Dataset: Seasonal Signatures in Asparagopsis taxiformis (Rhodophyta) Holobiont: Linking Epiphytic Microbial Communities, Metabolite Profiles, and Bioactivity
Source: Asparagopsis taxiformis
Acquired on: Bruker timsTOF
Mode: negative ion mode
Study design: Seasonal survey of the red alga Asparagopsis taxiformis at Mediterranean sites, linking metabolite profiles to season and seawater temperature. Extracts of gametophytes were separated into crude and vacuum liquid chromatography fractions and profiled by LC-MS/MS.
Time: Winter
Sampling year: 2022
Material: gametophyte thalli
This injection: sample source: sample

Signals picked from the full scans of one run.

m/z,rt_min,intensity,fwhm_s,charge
748.8967,7.16,1.1e3,12,-
330.7442,7.19,4.0e3,26,-
252.7524,7.19,3.1e3,14,-
698.5120,7.19,2.9e3,6,-
250.7539,7.19,2.8e3,17,-
318.7418,7.19,2.0e3,50,-
328.7468,7.19,1.5e3,11,-
456.6764,7.22,1.3e3,6,-
688.6554,7.25,4.5e3,11,-
420.6597,7.25,3.5e3,10,-
686.6570,7.25,2.6e3,11,-
690.6527,7.25,2.4e3,10,-
383.2450,7.25,2.1e3,11,-
366.7291,7.25,1.7e3,10,-
840.7881,7.25,1.3e3,6,-
418.6620,7.27,3.9e3,8,-
556.7305,7.27,3.2e3,10,-
554.7323,7.27,2.3e3,10,-
319.2315,7.27,1.9e3,6,-
378.8660,7.27,1.6e3,8,-
508.6579,7.27,1.4e3,6,-
380.8631,7.29,3.1e3,10,-
558.7284,7.29,2.4e3,10,-
382.8612,7.29,1.7e3,8,-
638.5283,7.29,1.6e3,9,-
560.6984,7.29,1.3e3,7,-
794.4721,7.32,1.1e3,6,-
684.5734,7.35,4.9e3,7,-
688.5704,7.35,4.4e3,8,-
664.6684,7.35,4.3e3,12,-
666.6665,7.35,3.8e3,12,-
642.6222,7.35,2.7e3,8,-
732.5586,7.35,2.6e3,11,-
652.6512,7.35,2.5e3,11,-
662.6704,7.35,2.4e3,11,-
600.6518,7.35,2.4e3,11,-
734.5587,7.35,2.3e3,12,-
650.6532,7.35,2.3e3,11,-
640.6242,7.35,2.3e3,14,-
690.5692,7.35,2.2e3,12,-
